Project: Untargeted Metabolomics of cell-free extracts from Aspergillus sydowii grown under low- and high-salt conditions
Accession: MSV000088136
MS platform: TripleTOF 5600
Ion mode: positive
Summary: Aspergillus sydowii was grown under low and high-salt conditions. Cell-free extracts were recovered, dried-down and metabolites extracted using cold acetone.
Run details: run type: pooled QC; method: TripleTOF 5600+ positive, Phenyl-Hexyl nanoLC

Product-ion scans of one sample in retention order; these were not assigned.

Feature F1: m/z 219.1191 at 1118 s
1. 105.080  2
2. 135.063  4
3. 149.081  7
4. 161.125  1
5. 173.009  2
6. 173.022  1
7. 173.044  3
8. 173.081  6
9. 175.087  10
10. 175.108  2
11. 177.076  3
12. 191.090  49
13. 191.116  2
14. 203.144  6
15. 203.157  2
16. 217.145  62
17. 219.121  100

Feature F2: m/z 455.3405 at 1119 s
1. 239.163  100
2. 283.167  6
3. 351.170  5
4. 355.264  5
5. 437.270  4
6. 455.339  6

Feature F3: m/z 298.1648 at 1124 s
1. 99.045  34
2. 133.064  4
3. 134.069  5
4. 252.184  2
5. 257.226  3
6. 266.020  6
7. 280.128  2
8. 280.238  3
9. 281.044  3
10. 281.138  9
11. 281.239  2
12. 282.051  100

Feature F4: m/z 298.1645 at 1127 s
1. 99.044  19
2. 133.065  2
3. 134.068  4
4. 266.020  5
5. 280.234  5
6. 281.048  3
7. 281.137  4
8. 282.052  100

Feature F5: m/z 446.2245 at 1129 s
1. 60.058  36
2. 73.049  3
3. 119.084  5
4. 133.066  4
5. 135.080  2
6. 147.065  9
7. 207.031  4
8. 208.030  4
9. 325.986  10
10. 341.018  31
11. 342.019  100
12. 411.251  2
13. 428.214  2
14. 428.251  4
15. 428.316  3
16. 429.182  3
17. 429.203  4
18. 430.088  20

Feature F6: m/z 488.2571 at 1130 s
1. 60.047  72
2. 102.093  86
3. 102.130  44
4. 105.070  4
5. 200.991  49
6. 219.031  48
7. 245.973  14
8. 247.989  82
9. 249.019  21
10. 263.060  7
11. 291.047  15
12. 322.045  31
13. 368.053  100
14. 425.113  36
15. 425.139  81
16. 442.096  87
17. 442.118  64

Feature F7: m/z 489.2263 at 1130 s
1. 105.071  100
2. 119.050  22
3. 129.056  9
4. 194.993  9
5. 207.042  9
6. 237.013  5
7. 247.096  5
8. 249.116  37
9. 323.041  7
10. 383.101  6
11. 383.156  9
12. 389.240  6
13. 413.115  15
14. 441.083  25
15. 443.098  38
16. 443.140  5
17. 471.305  13
18. 489.226  13

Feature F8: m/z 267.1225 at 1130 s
1. 69.036  19
2. 81.037  13
3. 91.040  18
4. 93.070  10
5. 105.070  6
6. 111.043  8
7. 121.066  100
8. 129.054  40
9. 137.057  9
10. 147.065  37
11. 219.135  33
12. 219.145  8
13. 221.157  29
14. 221.172  14
15. 247.183  9
16. 249.137  19
17. 249.177  29
18. 249.196  27

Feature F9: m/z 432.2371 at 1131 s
1. 105.069  56
2. 121.064  18
3. 127.052  4
4. 129.057  5
5. 147.065  27
6. 267.120  23
7. 281.114  6
8. 369.174  9
9. 387.182  100
10. 415.267  7
11. 432.238  62

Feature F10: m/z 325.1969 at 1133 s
1. 177.110  14
2. 202.116  9
3. 209.117  11
4. 217.138  17
5. 217.148  9
6. 219.158  72
7. 223.112  14
8. 237.148  15
9. 245.165  13
10. 251.116  10
11. 261.192  10
12. 265.193  21
13. 289.180  21
14. 289.193  8
15. 307.177  42
16. 307.200  100
17. 307.271  9
18. 325.197  68

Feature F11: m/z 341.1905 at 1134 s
1. 149.059  8
2. 163.114  5
3. 267.124  100
4. 285.135  19
5. 305.205  2
6. 323.187  26
7. 323.258  2

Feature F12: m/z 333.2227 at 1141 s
1. 57.075  9
2. 69.072  11
3. 87.080  14
4. 113.059  100
5. 122.079  9
6. 127.111  7
7. 145.125  9
8. 157.103  8
9. 159.124  12
10. 208.106  16
11. 211.144  9
12. 219.140  14
13. 239.170  10
14. 269.186  57
15. 280.230  21
16. 287.168  16
17. 287.200  41
18. 315.199  17

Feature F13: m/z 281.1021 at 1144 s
1. 55.022  7
2. 83.050  3
3. 125.056  3
4. 138.142  1
5. 150.040  1
6. 215.104  1
7. 235.146  3
8. 245.203  2
9. 263.207  3
10. 281.102  100

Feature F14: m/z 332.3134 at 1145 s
1. 95.083  2
2. 122.081  3
3. 133.099  2
4. 149.131  3
5. 163.147  3
6. 165.127  3
7. 243.210  4
8. 261.225  7
9. 279.233  100
10. 297.240  12
11. 332.318  49

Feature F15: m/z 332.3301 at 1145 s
1. 113.098  2
2. 122.081  2
3. 147.117  2
4. 149.134  2
5. 163.148  3
6. 243.213  4
7. 261.223  9
8. 279.233  100
9. 297.244  13
10. 315.258  2

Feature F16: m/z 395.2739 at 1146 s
1. 259.169  3
2. 337.222  3
3. 377.264  4
4. 378.267  100

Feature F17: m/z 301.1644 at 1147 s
1. 113.061  91
2. 147.115  30
3. 149.127  31
4. 159.122  24
5. 163.074  26
6. 167.102  21
7. 181.122  80
8. 209.110  16
9. 209.186  24
10. 213.178  35
11. 237.177  17
12. 241.141  100
13. 245.153  13
14. 255.211  55
15. 255.228  51
16. 269.137  72
17. 283.066  14
18. 283.219  18

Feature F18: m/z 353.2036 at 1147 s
1. 55.022  1
2. 83.054  1
3. 202.164  1
4. 219.196  1
5. 223.102  12
6. 241.110  1
7. 263.082  1
8. 281.104  21
9. 307.213  1
10. 335.184  3
11. 335.195  2
12. 335.205  1
13. 335.226  1
14. 335.260  1
15. 337.241  1
16. 353.202  100

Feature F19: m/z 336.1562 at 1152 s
1. 123.117  3
2. 124.114  8
3. 136.053  46
4. 145.104  1
5. 162.066  2
6. 180.104  1
7. 201.163  3
8. 202.168  9
9. 216.059  1
10. 218.131  2
11. 242.142  14
12. 247.168  2
13. 248.172  3
14. 272.208  4
15. 300.202  2
16. 318.213  3
17. 321.092  1
18. 336.161  100

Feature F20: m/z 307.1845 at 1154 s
1. 91.054  4
2. 129.070  2
3. 135.066  4
4. 149.078  4
5. 157.102  2
6. 217.140  100
7. 219.046  4
8. 219.156  93
9. 237.168  2
10. 245.169  17
11. 247.187  21
12. 263.153  3
13. 265.198  46
14. 289.217  11

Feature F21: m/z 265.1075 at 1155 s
1. 119.086  3
2. 135.063  3
3. 149.078  3
4. 217.141  100
5. 219.156  84
6. 237.177  2
7. 245.173  26
8. 247.187  14
9. 265.104  2

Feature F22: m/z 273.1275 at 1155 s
1. 95.084  2
2. 109.098  2
3. 121.108  2
4. 123.126  3
5. 135.116  3
6. 147.122  2
7. 149.130  9
8. 159.114  2
9. 163.146  8
10. 177.162  5
11. 191.183  3
12. 203.178  2
13. 203.193  1
14. 215.187  4
15. 217.190  8
16. 231.210  2
17. 255.211  15
18. 273.127  100

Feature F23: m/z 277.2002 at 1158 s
1. 75.028  4
2. 91.055  4
3. 93.038  4
4. 117.073  26
5. 129.069  3
6. 147.115  3
7. 149.027  3
8. 149.095  4
9. 149.132  3
10. 157.105  3
11. 159.116  4
12. 173.013  7
13. 173.144  3
14. 217.141  100
15. 219.155  49
16. 221.154  9
17. 231.064  4
18. 259.200  5

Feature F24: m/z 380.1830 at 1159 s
1. 123.117  2
2. 124.110  8
3. 136.052  54
4. 162.078  3
5. 166.125  4
6. 218.131  4
7. 286.151  2
8. 286.166  3
9. 286.184  3
10. 289.211  2
11. 342.220  3
12. 380.179  100

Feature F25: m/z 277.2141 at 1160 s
1. 93.037  3
2. 117.074  30
3. 135.056  3
4. 149.026  6
5. 149.129  4
6. 151.112  4
7. 159.121  4
8. 177.124  4
9. 188.981  4
10. 207.147  5
11. 217.142  100
12. 219.157  54
13. 221.116  4
14. 231.185  4
15. 235.170  5
16. 249.224  4
17. 259.205  10
18. 277.215  88

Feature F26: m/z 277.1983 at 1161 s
1. 75.028  6
2. 91.056  4
3. 93.037  3
4. 117.072  36
5. 139.076  3
6. 149.081  3
7. 149.139  4
8. 149.151  2
9. 189.114  3
10. 217.139  100
11. 219.155  54
12. 259.176  3
13. 259.208  7

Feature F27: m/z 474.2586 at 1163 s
1. 60.058  100
2. 215.120  5
3. 414.262  22
4. 439.298  15
5. 474.260  46

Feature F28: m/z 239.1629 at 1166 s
1. 109.063  2
2. 123.003  2
3. 151.034  5
4. 151.072  2
5. 163.072  2
6. 165.009  3
7. 183.098  3
8. 193.047  11
9. 193.167  2
10. 203.176  3
11. 219.141  12
12. 219.159  4
13. 221.075  3
14. 221.092  3
15. 221.126  3
16. 221.156  23
17. 221.200  2
18. 239.160  100

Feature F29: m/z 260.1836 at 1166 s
1. 91.054  4
2. 127.097  2
3. 149.074  5
4. 173.016  3
5. 187.091  3
6. 213.113  6
7. 217.141  100
8. 219.155  62
9. 225.187  5
10. 237.167  5
11. 260.185  17

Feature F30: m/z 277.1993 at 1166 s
1. 75.027  6
2. 91.055  3
3. 93.037  2
4. 117.073  26
5. 149.074  3
6. 157.096  3
7. 217.141  100
8. 219.156  44
9. 235.175  2

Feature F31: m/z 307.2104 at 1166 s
1. 91.056  4
2. 117.070  4
3. 135.060  4
4. 159.114  4
5. 189.109  5
6. 217.141  100
7. 219.155  75
8. 245.172  21
9. 247.112  2
10. 247.188  19
11. 265.198  35
12. 265.214  11
13. 289.183  4
14. 307.207  76

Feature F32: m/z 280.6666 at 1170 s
1. 61.034  11
2. 149.026  35
3. 160.989  12
4. 188.983  19
5. 198.120  16
6. 207.125  13
7. 214.116  3
8. 216.128  13
9. 221.125  10
10. 221.221  14
11. 235.092  11
12. 235.162  11
13. 242.147  71
14. 251.145  100
15. 251.159  25
16. 260.151  48
17. 263.164  41
18. 265.037  35

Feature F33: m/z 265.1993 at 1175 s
1. 91.055  3
2. 149.078  3
3. 157.096  2
4. 217.141  100
5. 219.156  91
6. 237.169  2
7. 245.171  25
8. 247.188  17
9. 265.199  28

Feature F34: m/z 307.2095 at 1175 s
1. 73.048  2
2. 91.052  6
3. 203.122  3
4. 213.120  2
5. 217.139  100
6. 219.157  73
7. 237.168  3
8. 245.171  19
9. 247.186  20
10. 261.140  3
11. 265.200  35
12. 291.180  4
13. 307.211  79

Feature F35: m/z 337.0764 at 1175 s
1. 147.124  1
2. 177.125  2
3. 227.156  4
4. 245.155  4
5. 249.145  5
6. 254.866  6
7. 273.224  8
8. 273.243  3
9. 283.205  4
10. 291.100  1
11. 291.211  9
12. 291.235  8
13. 291.268  2
14. 300.877  1
15. 301.218  15
16. 319.225  20
17. 337.075  100

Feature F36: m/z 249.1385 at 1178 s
1. 105.034  28
2. 107.051  15
3. 130.062  7
4. 137.057  18
5. 157.101  9
6. 161.089  10
7. 161.099  8
8. 163.054  20
9. 179.053  100
10. 181.065  16
11. 181.078  23
12. 203.063  9
13. 203.170  9
14. 203.192  9
15. 207.087  51
16. 231.079  10
17. 231.122  44
18. 231.208  10

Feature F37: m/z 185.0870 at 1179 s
1. 98.962  8
2. 99.970  10
3. 105.036  4
4. 106.038  8
5. 107.044  4
6. 114.955  20
7. 114.968  3
8. 115.966  11
9. 127.023  8
10. 139.961  7
11. 139.989  11
12. 140.998  10
13. 143.958  100
14. 143.993  7
15. 149.133  8
16. 167.102  6
17. 167.146  9
18. 185.087  95

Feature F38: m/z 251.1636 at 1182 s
1. 57.074  1
2. 75.032  2
3. 121.023  1
4. 129.067  1
5. 129.076  2
6. 139.038  5
7. 145.063  1
8. 145.108  1
9. 149.021  3
10. 157.100  1
11. 193.110  1
12. 195.102  17
13. 217.151  1
14. 219.161  4
15. 223.147  1
16. 233.134  24
17. 233.188  1
18. 251.164  100

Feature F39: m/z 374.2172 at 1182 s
1. 87.045  4
2. 124.113  14
3. 160.103  15
4. 256.152  15
5. 266.991  4
6. 267.997  20
7. 269.001  25
8. 269.999  40
9. 284.056  12
10. 288.014  9
11. 288.181  15
12. 338.247  4
13. 338.256  21
14. 356.073  12
15. 356.269  40
16. 357.059  7
17. 358.066  100
18. 374.219  95

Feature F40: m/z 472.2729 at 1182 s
1. 83.088  1
2. 120.055  23
3. 123.113  1
4. 202.136  24
5. 258.145  2
6. 340.218  1
7. 373.125  2
8. 436.334  2
9. 454.247  5
10. 472.277  100

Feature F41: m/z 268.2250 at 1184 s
1. 136.064  33
2. 166.093  17
3. 180.057  18
4. 195.111  10
5. 220.143  100
6. 221.151  20
7. 222.138  11
8. 222.157  35
9. 227.035  9
10. 233.136  27
11. 233.149  9
12. 233.195  9
13. 248.168  10
14. 248.189  21
15. 250.136  19
16. 250.157  14
17. 250.188  33
18. 251.154  9

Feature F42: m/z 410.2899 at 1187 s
1. 56.053  2
2. 100.074  2
3. 138.129  2
4. 142.118  1
5. 156.139  16
6. 195.136  1
7. 202.119  1
8. 221.146  1
9. 270.162  1
10. 270.175  3
11. 310.206  12
12. 339.264  1
13. 357.274  5
14. 367.131  1
15. 369.132  2
16. 375.280  2
17. 392.274  2
18. 410.289  100

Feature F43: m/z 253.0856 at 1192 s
1. 105.034  8
2. 141.054  14
3. 147.044  5
4. 151.112  2
5. 169.161  3
6. 179.069  2
7. 179.107  7
8. 193.099  3
9. 197.118  100
10. 207.118  4
11. 211.155  3
12. 217.195  6
13. 225.091  6
14. 235.114  13
15. 235.162  3
16. 235.206  8
17. 253.087  16

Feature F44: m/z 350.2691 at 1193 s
1. 81.072  15
2. 163.108  14
3. 199.151  8
4. 202.102  8
5. 250.153  43
6. 258.092  35
7. 269.192  18
8. 276.199  27
9. 287.201  37
10. 290.095  19
11. 291.155  37
12. 297.241  38
13. 315.193  39
14. 332.160  50
15. 332.212  53
16. 333.193  67
17. 333.227  100

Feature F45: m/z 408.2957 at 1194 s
1. 59.052  14
2. 87.080  11
3. 113.060  100
4. 117.093  9
5. 141.091  13
6. 143.106  13
7. 145.127  25
8. 203.168  28
9. 257.181  8
10. 261.200  6
11. 262.103  6
12. 275.195  13
13. 355.259  20
14. 355.272  8
15. 362.160  14
16. 390.188  7
17. 391.284  65
18. 408.297  14

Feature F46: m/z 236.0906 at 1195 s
1. 107.088  38
2. 135.082  100
3. 160.046  36
4. 172.986  11
5. 178.163  13
6. 180.110  29
7. 191.008  12
8. 198.193  10
9. 202.985  24
10. 209.013  16
11. 217.137  13
12. 217.151  13
13. 218.146  11
14. 218.203  19
15. 219.014  19
16. 219.058  13
17. 219.156  48
18. 227.081  43

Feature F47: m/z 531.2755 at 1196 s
1. 119.086  100
2. 129.047  2
3. 133.065  25
4. 145.100  4
5. 157.098  3
6. 159.118  5
7. 235.148  2
8. 237.157  2
9. 243.095  5
10. 243.114  4
11. 263.130  30
12. 307.114  6
13. 369.186  3
14. 397.211  6
15. 411.165  15
16. 411.184  12
17. 485.197  2

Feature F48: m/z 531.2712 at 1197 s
1. 119.086  100
2. 133.064  23
3. 135.086  3
4. 217.123  2
5. 235.158  5
6. 243.095  3
7. 261.104  2
8. 263.132  15
9. 307.115  4
10. 397.205  6
11. 411.184  7

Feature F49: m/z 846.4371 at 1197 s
1. 119.086  64
2. 129.055  2
3. 135.081  25
4. 147.067  3
5. 281.140  23
6. 295.120  4
7. 415.212  100

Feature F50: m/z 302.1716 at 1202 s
1. 82.075  6
2. 84.044  8
3. 106.086  9
4. 114.050  10
5. 122.105  5
6. 123.116  43
7. 125.095  6
8. 170.129  9
9. 197.095  8
10. 225.091  100
11. 241.215  15
12. 245.148  6
13. 256.118  10
14. 256.214  11
15. 258.084  24
16. 261.055  5
17. 261.090  38
18. 261.112  5

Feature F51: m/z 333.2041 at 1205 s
1. 131.071  1
2. 189.126  7
3. 199.158  1
4. 201.164  1
5. 213.127  2
6. 217.118  1
7. 229.162  1
8. 231.134  3
9. 241.199  4
10. 243.178  9
11. 255.864  2
12. 259.135  3
13. 259.152  1
14. 269.193  12
15. 273.226  2
16. 287.205  38
17. 315.196  8
18. 333.203  100

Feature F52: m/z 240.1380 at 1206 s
1. 105.034  9
2. 106.038  7
3. 116.058  4
4. 133.066  7
5. 134.069  9
6. 143.049  4
7. 144.054  5
8. 161.060  61
9. 162.064  100
10. 179.081  4
11. 187.148  4
12. 194.104  28
13. 204.089  7
14. 222.101  96

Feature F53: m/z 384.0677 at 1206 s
1. 105.038  11
2. 178.075  12
3. 220.089  100
4. 220.994  11
5. 224.025  16
6. 232.986  12
7. 238.033  11
8. 264.023  89
9. 266.039  49
10. 281.028  9
11. 282.027  16
12. 292.013  47
13. 294.029  26
14. 294.050  14
15. 310.028  51
16. 331.273  8
17. 338.020  31
18. 338.052  14

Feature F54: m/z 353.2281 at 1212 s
1. 147.119  2
2. 217.132  2
3. 239.120  7
4. 243.219  3
5. 253.130  4
6. 261.228  5
7. 277.166  2
8. 277.202  2
9. 291.201  2
10. 295.187  17
11. 297.155  7
12. 297.174  3
13. 307.089  2
14. 307.138  3
15. 335.207  4
16. 335.223  6
17. 335.280  5
18. 353.226  100

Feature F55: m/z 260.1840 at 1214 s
1. 91.054  3
2. 135.065  2
3. 149.079  3
4. 157.102  3
5. 187.097  2
6. 201.114  2
7. 215.123  2
8. 217.141  100
9. 219.157  63
10. 237.172  3
11. 260.182  14

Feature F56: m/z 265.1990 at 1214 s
1. 91.055  4
2. 119.085  3
3. 135.064  2
4. 217.141  100
5. 219.156  94
6. 237.165  3
7. 245.172  24
8. 247.112  2
9. 247.184  19
10. 265.199  25

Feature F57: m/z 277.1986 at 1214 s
1. 75.030  8
2. 91.054  7
3. 93.037  5
4. 93.070  4
5. 117.075  34
6. 121.104  6
7. 135.064  6
8. 135.114  13
9. 135.124  6
10. 149.131  5
11. 161.141  4
12. 185.131  7
13. 215.115  5
14. 217.141  100
15. 219.158  67
16. 241.182  3
17. 259.194  5
18. 277.201  71

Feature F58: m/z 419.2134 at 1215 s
1. 60.059  100
2. 123.120  6
3. 127.153  6
4. 140.121  11
5. 149.014  7
6. 149.025  11
7. 170.116  19
8. 285.135  9
9. 293.178  13
10. 302.078  10
11. 317.066  7
12. 361.214  5
13. 373.168  22
14. 383.331  4
15. 419.219  23

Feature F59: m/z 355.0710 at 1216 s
1. 73.049  7
2. 266.987  10
3. 267.001  47
4. 281.051  10
5. 299.133  3
6. 355.072  100

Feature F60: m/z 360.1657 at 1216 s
1. 82.078  11
2. 83.051  23
3. 84.046  8
4. 86.063  23
5. 107.082  17
6. 113.060  100
7. 122.118  21
8. 123.116  81
9. 125.095  75
10. 139.112  20
11. 141.087  86
12. 141.096  25
13. 159.006  11
14. 159.028  24
15. 170.115  19
16. 173.043  22
17. 213.121  24
18. 220.050  44

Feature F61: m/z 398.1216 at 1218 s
1. 213.041  19
2. 351.129  100

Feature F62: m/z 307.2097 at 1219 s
1. 91.054  5
2. 117.040  3
3. 135.066  2
4. 149.074  2
5. 217.140  100
6. 219.157  77
7. 245.170  18
8. 247.188  20
9. 265.195  41
10. 289.223  3
11. 307.211  67

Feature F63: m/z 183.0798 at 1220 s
1. 97.944  2
2. 97.969  5
3. 98.983  2
4. 105.034  10
5. 105.043  3
6. 109.024  2
7. 127.016  13
8. 137.966  4
9. 138.980  7
10. 141.939  3
11. 141.954  3
12. 141.964  8
13. 155.046  10
14. 155.056  5
15. 155.074  2
16. 156.981  2
17. 165.091  5
18. 183.082  100

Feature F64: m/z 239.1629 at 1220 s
1. 77.040  2
2. 105.037  8
3. 115.057  2
4. 133.062  3
5. 143.046  3
6. 151.033  3
7. 161.061  48
8. 161.130  3
9. 165.010  2
10. 178.083  2
11. 183.114  3
12. 193.042  4
13. 193.100  11
14. 197.070  9
15. 219.141  28
16. 221.098  36
17. 221.159  21
18. 239.160  100

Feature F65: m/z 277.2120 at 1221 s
1. 73.045  2
2. 75.029  2
3. 107.087  2
4. 117.074  19
5. 121.099  2
6. 133.099  2
7. 135.117  4
8. 139.114  3
9. 149.132  4
10. 159.119  3
11. 181.122  2
12. 185.133  3
13. 217.140  48
14. 219.158  24
15. 231.174  3
16. 235.172  2
17. 259.149  2
18. 277.215  100

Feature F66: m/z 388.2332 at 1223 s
1. 59.053  3
2. 73.049  6
3. 129.052  4
4. 147.062  3
5. 159.066  3
6. 202.110  3
7. 255.169  2
8. 267.000  26
9. 277.204  6
10. 278.213  2
11. 301.175  12
12. 342.208  8
13. 352.095  3
14. 355.069  100
15. 371.081  6
16. 371.103  13
17. 371.125  7
18. 371.230  10

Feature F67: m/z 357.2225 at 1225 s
1. 115.039  23
2. 132.049  14
3. 143.083  30
4. 191.105  17
5. 198.124  57
6. 212.138  25
7. 217.083  18
8. 255.157  15
9. 257.168  15
10. 268.991  100
11. 269.017  15
12. 269.206  26
13. 273.147  16
14. 293.208  16
15. 301.150  22
16. 311.207  50
17. 339.184  86
18. 339.203  40

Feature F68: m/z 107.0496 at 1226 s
1. 61.032  100
2. 89.062  12
3. 107.051  8

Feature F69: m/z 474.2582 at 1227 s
1. 60.058  100
2. 105.073  15
3. 261.092  7
4. 429.196  13
5. 429.215  9

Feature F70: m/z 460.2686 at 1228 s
1. 98.073  2
2. 119.086  100
3. 129.056  7
4. 133.060  3
5. 133.064  8
6. 135.079  26
7. 147.063  8
8. 149.058  3
9. 281.133  37
10. 415.203  25
11. 415.225  7
12. 415.240  15

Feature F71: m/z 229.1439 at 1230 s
1. 91.059  27
2. 137.104  33
3. 137.966  53
4. 141.090  12
5. 141.962  54
6. 151.035  38
7. 151.044  26
8. 153.006  26
9. 155.108  35
10. 159.949  61
11. 171.052  86
12. 173.099  37
13. 182.956  19
14. 187.968  19
15. 187.984  100
16. 187.999  57
17. 211.078  20
18. 211.139  71

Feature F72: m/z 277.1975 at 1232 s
1. 75.029  7
2. 91.054  5
3. 93.039  3
4. 117.073  35
5. 135.062  3
6. 147.109  4
7. 149.086  2
8. 188.982  2
9. 217.099  3
10. 217.143  100
11. 219.156  51
12. 221.121  3
13. 259.163  2
14. 259.198  3
15. 259.213  7

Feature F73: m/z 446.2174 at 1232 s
1. 73.048  5
2. 105.070  14
3. 147.065  6
4. 148.069  6
5. 189.076  3
6. 207.028  2
7. 215.110  2
8. 324.992  4
9. 325.984  14
10. 341.017  37
11. 342.019  100
12. 429.177  7
13. 429.201  6
14. 430.094  21

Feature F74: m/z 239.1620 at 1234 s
1. 91.055  2
2. 105.038  2
3. 122.998  2
4. 151.035  3
5. 161.062  10
6. 165.018  3
7. 192.933  3
8. 193.045  7
9. 193.089  1
10. 193.103  4
11. 193.200  2
12. 203.093  3
13. 203.174  2
14. 219.141  18
15. 221.094  8
16. 221.158  20
17. 221.189  2
18. 239.161  100
